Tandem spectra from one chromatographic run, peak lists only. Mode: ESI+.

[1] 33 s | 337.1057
127.0839:35 165.0816:10 192.9990:11 203.0449:10 227.0483:12 264.0679:15 273.0739:11 289.1085:10 321.0812:10 337.1074:100

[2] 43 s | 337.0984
134.9701:76 148.9747:92 168.1292:100 174.0908:78 241.0364:84 242.9920:81 250.2308:76 256.9283:76 313.2179:84 331.2278:78

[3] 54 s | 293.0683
119.0469:13 121.0665:15 123.0459:8 138.0253:14 175.0072:7 188.0443:8 193.0325:16 202.0418:100 211.0299:19 243.0412:11

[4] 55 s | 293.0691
121.0654:9 129.0212:9 138.0229:13 175.0118:11 189.0506:10 193.0190:12 202.0388:100 211.0291:19 211.0476:22 243.0453:9

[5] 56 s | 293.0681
115.0260:15 129.0197:35 138.0278:21 189.0500:47 202.0386:100 211.0248:29 211.0424:32 239.0201:16 243.0428:16 257.0368:19

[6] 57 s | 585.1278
193.0189:14 210.9643:12 211.0275:21 257.0344:15 312.0437:14 357.0670:16 403.0743:100 404.0832:21 421.0745:30 422.0927:13

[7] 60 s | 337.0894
105.0307:77 158.9369:83 191.1154:100 198.9903:100 218.9084:74 268.0100:83 270.9552:83 275.0461:80 277.2148:71 304.1290:100

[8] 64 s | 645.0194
318.9293:85 376.0844:82 419.3463:90 469.9967:85 494.5890:90 526.8973:100 569.0643:95 593.8585:87 599.0471:87 642.5476:97

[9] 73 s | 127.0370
84.9599:90 85.0376:7 86.9530:7 103.9500:6 104.0342:8 108.0439:7 115.0257:8 120.9787:8 127.0406:100

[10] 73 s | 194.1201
84.9597:8 107.0809:8 116.0034:7 119.0050:8 126.9707:14 135.0439:24 141.9822:10 169.9629:9 170.9784:18 194.1187:100

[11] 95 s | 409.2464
98.0651:45 126.0526:49 215.1342:57 225.1085:35 264.0209:44 312.1930:100 339.2150:36 359.2510:40 369.4102:36 407.2358:47

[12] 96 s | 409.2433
116.0695:25 126.0574:28 145.0584:28 215.1401:37 312.1895:100 339.2294:34 363.9817:26 375.2172:26 385.2352:32 386.9518:29

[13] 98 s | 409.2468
164.1071:7 191.9942:9 195.1145:30 215.1400:51 312.1902:18 324.9858:9 354.1874:8 371.9113:8 384.9383:11 409.2451:100

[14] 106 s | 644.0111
115.0384:9 295.9932:9 375.2930:9 437.9768:11 468.9489:13 491.9126:9 515.0380:9 541.3663:10 555.0523:9 644.0098:100

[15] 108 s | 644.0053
110.0723:8 252.9550:10 399.9759:7 412.1496:12 480.4617:7 517.5937:7 537.3862:6 603.0765:6 609.4404:6 644.0080:100

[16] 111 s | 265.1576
121.0272:10 129.0666:9 134.0396:20 145.0246:20 150.0651:8 177.0565:100 192.0956:16 202.0333:9 256.0461:9 265.1560:38

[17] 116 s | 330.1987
86.0979:100 126.0509:16 156.0757:62 183.1425:28 195.1093:18 211.1469:55 274.1534:35 312.1932:30 313.1960:17 330.2025:26

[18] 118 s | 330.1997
86.0952:62 98.0589:38 110.0715:25 126.0533:30 156.0773:72 183.1500:87 195.1136:28 211.1444:69 274.1588:100 330.2023:71

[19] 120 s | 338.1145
158.9376:19 166.0465:19 192.8833:17 201.0034:18 202.0208:15 268.9667:20 271.8631:18 301.1761:17 313.0711:30 338.1120:100

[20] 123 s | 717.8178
126.0558:14 138.0573:42 168.0641:47 169.1363:17 204.0862:100 205.0934:24 233.1378:12 366.1387:84 589.2874:12 705.3683:11

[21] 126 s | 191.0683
124.9890:38 133.0658:31 144.9613:43 149.0839:35 154.9597:30 158.0580:37 167.9851:52 170.0432:30 176.0227:30 191.0704:100

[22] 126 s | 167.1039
84.9593:100 102.9702:27 125.9862:24 126.9455:10 143.9969:39 144.0826:8 145.0552:8 149.0438:8 162.0076:17 167.1046:8

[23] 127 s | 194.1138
133.0978:26 135.0441:100 154.9418:64 168.9359:24 169.0025:29 169.9727:23 170.9709:27 171.0480:38 179.0042:38 183.0481:45

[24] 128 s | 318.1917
85.0282:11 105.0362:9 139.0734:12 149.0524:7 175.0962:12 201.1241:7 218.0289:9 246.7248:9 266.0368:10 318.1886:100

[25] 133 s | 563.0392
91.0847:4 156.0097:6 201.9458:4 293.0156:100 294.0193:20 295.0080:12 311.0246:6 345.0079:7 363.0061:5 474.7421:3

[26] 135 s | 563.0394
293.0142:100 294.0164:15 295.0104:12 311.0250:9

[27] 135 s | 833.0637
293.0147:100 294.0181:11 295.0095:7 311.0274:6 563.0389:12 564.0394:5 565.0392:4

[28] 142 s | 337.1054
203.0028:8 207.0675:7 239.1156:7 239.9274:8 271.1105:7 277.0341:9 279.0112:8 300.2397:8 320.0679:8 337.1013:100

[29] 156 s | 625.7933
243.9405:12 245.9388:18 331.9546:15 393.9693:16 540.0026:13 541.0106:13 616.7940:12 622.0331:74 623.0319:100 624.0317:26

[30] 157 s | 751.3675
126.0543:11 138.0551:66 168.0653:25 181.0978:14 186.0749:10 187.1450:12 204.0883:45 366.1406:100 367.1431:14 545.2953:20

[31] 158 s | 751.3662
126.0537:25 138.0548:83 171.1143:13 199.1108:24 204.0880:88 366.1389:100 367.1398:13 545.2885:33 670.8314:14 751.3553:16

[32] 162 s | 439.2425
147.0439:100 204.1030:29 206.1183:49 207.1212:9 275.1810:9 277.1919:15 292.2035:35 294.2174:43 295.2232:7 439.2411:13

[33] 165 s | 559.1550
162.0549:100 163.0611:13 164.0663:8 190.0484:10 208.0601:20 334.0953:24 352.1042:24 361.0269:9 413.1100:10 559.1575:11

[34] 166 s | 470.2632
145.0274:32 147.0472:23 177.0556:100 178.0589:17 206.1192:74 292.2054:36 294.2165:29 322.2137:18 468.2493:76 470.2607:93

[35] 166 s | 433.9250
119.0474:25 147.0451:100 183.1441:8 203.1188:9 204.1022:88 221.1254:17 273.8860:7 275.1809:20 292.2015:36 391.2361:9

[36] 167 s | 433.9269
119.0492:17 147.0441:100 203.1187:9 204.1021:64 218.1184:6 221.1268:4 274.1921:4 275.1772:17 292.2029:35 421.2106:5

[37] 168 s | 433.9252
119.0503:14 147.0445:100 155.1184:4 203.1177:4 204.1037:48 218.1181:4 221.1330:8 274.1894:4 275.1740:17 292.2034:34

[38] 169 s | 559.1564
162.0553:100 177.0592:11 190.0507:11 208.0654:32 334.0963:22 352.0997:15 450.3025:10 459.7342:10 557.2222:11 557.4454:9

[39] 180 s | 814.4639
161.1350:26 330.0012:12 435.2719:12 551.7014:12 574.3876:16 592.3909:18 635.7284:16 754.4417:96 755.4410:14 814.4548:100

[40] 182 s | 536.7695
112.0746:4 127.0385:5 311.0675:4 414.3319:4 527.7678:100 528.2665:69 528.7678:18 529.2682:10

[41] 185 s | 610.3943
145.0310:11 177.0517:40 207.0640:12 255.2094:15 296.0436:11 412.1656:10 590.3724:9 592.3834:50 593.3869:18 610.3940:100

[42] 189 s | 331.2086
89.0582:10 108.0864:8 127.1208:8 149.0573:10 220.0256:8 233.1109:9 248.9433:10 253.0538:9 329.1960:9 331.2090:100

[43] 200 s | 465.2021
147.0448:9 256.1204:12 261.1899:10 321.1086:9 330.9090:12 387.1205:11 397.0724:11 420.7150:10 421.1815:12 465.2038:100

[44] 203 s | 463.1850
129.1002:5 151.1110:5 152.9201:6 152.9928:5 208.0590:5 304.2076:5 400.0642:6 421.0324:5 461.1797:5 463.1801:100

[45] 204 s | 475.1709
217.0269:6 225.1043:17 271.1451:13 273.0830:6 299.1409:100 300.1396:9 306.8948:7 422.0138:6 438.3322:6 475.1706:35

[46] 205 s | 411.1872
117.0332:7 145.0293:23 147.0426:27 148.0507:6 177.0556:100 178.0556:7 218.1194:7 235.1456:24 265.1581:19 335.0336:6

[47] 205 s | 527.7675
153.0178:8 309.1094:8 316.8730:9 339.0270:11 349.1647:8 400.9334:9 456.1937:10 518.3654:8 522.8464:9 527.7650:100

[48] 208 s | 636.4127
166.1208:8 255.2097:24 256.2091:10 435.2824:14 436.2763:9 547.3762:13 576.3855:100 577.3889:25 578.4045:13 636.4196:74

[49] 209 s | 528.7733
135.1194:2 145.0486:2 161.1347:2 355.0958:3 416.3643:3 457.2057:3 457.7096:2 519.7635:4 520.2684:2 528.7728:100

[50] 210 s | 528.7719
161.1309:2 255.2078:2 295.1046:2 416.3539:2 457.2031:7 457.7104:2 462.7564:2 519.7700:8 520.2670:3 528.7720:100

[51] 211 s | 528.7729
145.0503:1 161.1308:2 177.0606:1 255.2125:2 325.1204:1 457.2113:5 457.7108:3 519.7662:5 520.2759:2 528.7726:100

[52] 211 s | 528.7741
86.0993:2 153.0210:2 161.1366:4 163.0581:2 273.8514:2 416.3503:2 417.3543:2 457.2032:3 520.2734:3 528.7733:100

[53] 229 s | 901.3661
177.0460:8 254.1998:8 300.1443:10 678.9528:8 681.2516:9 762.9102:12 791.0641:8 843.3155:10 899.8217:9 901.3666:100

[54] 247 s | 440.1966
115.0843:4 145.0317:21 177.0539:100 178.0588:12 291.1328:7 308.1101:5 325.1078:8 326.1103:7 351.0882:5 352.0981:4

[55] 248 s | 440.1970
117.0306:6 145.0274:21 176.9050:4 177.0549:100 178.0611:13 293.1411:4 308.0682:8 309.0723:4 325.1076:4 351.0785:4

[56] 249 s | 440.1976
137.0595:4 145.0273:27 149.0569:5 177.0561:100 178.0592:10 266.0518:5 292.0770:4 308.0723:11 351.0872:8 422.1531:4

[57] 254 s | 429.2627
177.0514:5 181.1256:6 194.1247:5 353.2304:6 367.0147:5 371.2637:7 418.1488:5 426.2641:5 427.2227:5 429.2622:100

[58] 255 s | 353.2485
170.1128:21 183.1149:13 185.1350:19 235.1484:21 245.1526:42 253.1616:19 271.1744:39 317.2349:31 335.2352:26 353.2514:100

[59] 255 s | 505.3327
326.1175:7 330.1624:5 373.9525:7 400.9697:7 412.0511:8 415.0810:6 441.0228:7 463.0799:6 463.2587:5 505.3387:100

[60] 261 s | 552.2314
395.2286:30 396.2323:23 413.2366:51 431.2438:48 493.1918:22 494.1949:14 511.2035:43 529.2166:100 530.2154:25 531.2129:12

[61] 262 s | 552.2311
395.2297:34 396.2284:11 413.2380:55 414.2380:12 431.1817:8 431.2502:29 493.1914:27 511.2040:39 529.2122:100 530.2200:20

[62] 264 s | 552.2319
395.2288:10 413.2369:25 414.2413:9 431.2510:12 493.1928:15 511.1999:20 512.2047:12 529.2158:100 530.2174:34 552.2281:7

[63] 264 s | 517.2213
142.9398:100 160.9000:10 172.9548:10 177.0546:14 249.1794:9 310.9985:9 358.2343:10 472.0243:9 495.1005:9 517.2232:43

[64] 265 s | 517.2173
142.9399:100 162.1150:15 191.0703:10 194.1522:9 303.1874:11 416.8792:11 441.1834:10 488.2821:11 515.2859:9 517.2216:52

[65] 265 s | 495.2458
109.0664:8 150.1410:6 267.8828:8 311.2256:6 397.2710:100 398.2734:18 430.3645:8 445.0768:7 447.6533:7 449.0576:6

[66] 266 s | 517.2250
142.9391:100 142.9788:9 160.9521:11 273.1570:12 321.9580:10 339.2293:9 417.9600:9 508.7939:9 515.2565:8 517.2255:62

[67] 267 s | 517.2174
135.1735:7 142.9400:100 160.9490:14 161.1304:8 262.2484:7 310.8356:8 349.0749:9 401.3383:8 439.2341:7 489.1012:7

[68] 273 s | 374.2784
145.1030:6 159.1178:6 213.1641:6 227.1816:5 239.1804:10 245.1553:6 254.2043:6 355.2642:100 356.2693:25 374.2796:9

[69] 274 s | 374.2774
157.1010:6 159.1183:9 213.1639:7 239.1810:11 245.1535:6 254.2013:6 337.2514:9 355.2665:100 356.2679:26 374.2792:14

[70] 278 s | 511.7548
237.0297:10 279.0407:18 280.0648:10 481.0940:28 491.2372:19 491.7445:10 500.2508:100 500.7493:57 501.2515:26 511.7531:12

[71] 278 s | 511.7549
219.0177:8 279.0385:12 293.0178:10 481.0881:16 491.2492:13 500.2493:100 500.7474:63 501.2448:16 501.7534:15 511.7624:14

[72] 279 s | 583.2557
117.0619:6 209.1089:5 252.0188:4 268.1260:6 297.1243:44 303.7151:5 341.1026:4 463.2377:5 520.2455:6 583.2632:100

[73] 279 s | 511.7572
149.1376:13 279.0388:16 339.2964:20 367.7549:11 425.1019:16 482.0259:11 500.2507:100 500.7542:35 504.0998:12 509.3395:12

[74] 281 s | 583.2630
209.1064:9 212.1287:6 269.1344:13 297.1270:40 298.1341:9 408.1405:8 458.9472:6 471.0298:6 493.1649:6 583.2617:100

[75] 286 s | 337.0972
122.0568:51 159.0124:100 235.0222:54 247.8700:51 256.9191:59 297.1685:73 305.2963:71 306.0371:56 324.0351:71 331.2015:56

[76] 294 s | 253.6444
173.1347:12 183.1080:12 195.8036:13 196.1107:22 210.1353:18 215.1230:44 224.1265:100 224.2382:12 233.1299:48 239.1763:18

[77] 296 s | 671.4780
337.2051:27 338.2108:11 355.2172:32 356.2236:6 373.2254:100 374.2307:23 375.2330:7 391.2279:8 392.2350:6 671.4783:67

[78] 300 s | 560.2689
127.0387:15 140.9880:12 305.0251:21 451.0735:29 539.2584:19 548.2604:100 548.7657:62 549.2629:30 549.7649:18 550.2574:12

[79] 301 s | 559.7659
151.1145:8 231.0174:8 249.0326:18 305.0135:12 451.0777:34 539.2607:16 548.2544:100 548.7624:65 549.2585:9 559.7733:15

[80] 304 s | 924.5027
141.0202:30 145.0508:43 203.1787:22 217.1992:20 405.3549:19 423.3624:100 424.3674:35 567.4065:35 568.4094:22 922.0096:32

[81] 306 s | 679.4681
335.9613:9 343.1338:11 413.0137:8 464.2749:8 511.9693:10 527.0257:8 573.0455:8 590.9297:10 600.8805:8 679.4609:100

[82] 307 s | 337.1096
83.0840:78 114.9157:63 195.9620:63 232.9342:63 266.2750:85 301.9752:73 306.0507:83 310.9111:83 311.7565:100 327.8447:88

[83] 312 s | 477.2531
156.1699:7 357.2702:6 413.2405:25 414.2426:6 431.2494:33 432.2489:7 449.2595:100 450.2576:25 451.2608:11 467.2721:11

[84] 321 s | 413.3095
113.0627:11 133.0654:100 134.0712:13 159.1130:10 201.0159:10 214.9124:9 242.9413:11 365.9854:11 378.2180:9 396.2955:9

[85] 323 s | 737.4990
206.9316:9 356.1010:9 489.0410:10 538.9870:11 596.9307:11 656.0381:9 673.2144:9 678.0183:9 716.6896:11 737.5064:100

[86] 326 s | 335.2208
154.9431:13 163.0065:12 198.9464:14 219.1778:13 225.0852:13 245.0971:12 275.1183:16 331.2139:20 333.2129:12 335.2202:100

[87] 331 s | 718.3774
103.0371:12 117.0936:12 244.0586:11 250.0564:11 278.2910:14 317.0683:11 352.0822:15 388.0763:17 388.1017:36 718.3796:100

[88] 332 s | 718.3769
103.0406:16 146.0803:20 152.0679:8 160.0773:9 370.0953:10 388.1024:40 389.0996:11 390.1091:11 684.4818:8 718.3774:100

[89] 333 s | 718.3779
98.9834:13 146.0812:57 183.0084:15 226.0470:23 334.0732:16 370.0934:13 388.1037:61 389.0996:14 715.9074:12 718.3788:100

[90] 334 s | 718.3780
103.0379:10 226.0452:13 229.0826:8 254.1498:8 284.1605:8 370.0868:14 388.0964:27 396.9907:9 652.4901:8 718.3774:100

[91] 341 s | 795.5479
165.0950:4 184.0761:6 189.0115:3 299.0705:3 327.0575:3 538.5467:4 635.1349:4 636.9971:3 645.0456:3 795.5455:100

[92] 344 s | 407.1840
153.0638:5 162.1110:11 184.0717:11 277.1185:6 296.1758:5 339.2326:8 344.1546:5 375.1899:5 394.2859:5 407.1838:100

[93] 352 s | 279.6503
95.0825:44 109.1041:45 131.0035:74 136.9322:60 154.9447:81 167.0455:56 180.9595:77 184.0706:100 198.9681:49 240.1043:72

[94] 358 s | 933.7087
261.1031:13 319.1956:12 337.2071:51 338.2102:11 343.2267:8 355.2171:100 356.2213:19 373.2256:10 635.4579:100 636.4604:45

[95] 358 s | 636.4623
243.0946:8 261.1013:14 319.1998:11 337.2074:68 338.2099:16 343.2223:7 355.2173:100 356.2197:23 373.2276:9 636.4631:35

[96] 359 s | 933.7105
243.0914:5 319.1967:8 337.2083:46 338.2104:9 355.2176:100 356.2204:17 373.2271:7 635.4589:100 636.4649:39 637.4639:11

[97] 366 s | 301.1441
111.0104:7 123.0451:12 159.1178:7 182.9889:7 243.2869:9 245.0838:16 266.1320:9 282.1408:8 282.2867:11 301.1443:100

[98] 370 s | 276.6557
81.0722:40 95.0846:42 121.1005:30 139.1118:100 145.1044:51 161.1427:44 187.1486:47 228.9811:35 230.0131:33 261.2210:50

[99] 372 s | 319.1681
86.0945:11 126.9455:10 152.1080:15 163.0905:14 184.0803:14 209.9842:16 225.0501:11 312.9799:11 314.0428:11 319.1684:100

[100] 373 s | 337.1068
185.1374:9 261.0488:7 268.1726:7 275.1922:9 294.9001:6 298.0696:6 311.8979:6 313.2093:11 321.0367:7 337.1070:100

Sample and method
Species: Homo sapiens
Instrument: impact
Method: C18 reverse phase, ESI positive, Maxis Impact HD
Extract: ethanol-water (9:1)
Material: feces
Clinical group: healthy
Time: day 18
Dataset: Malawi Legume Study
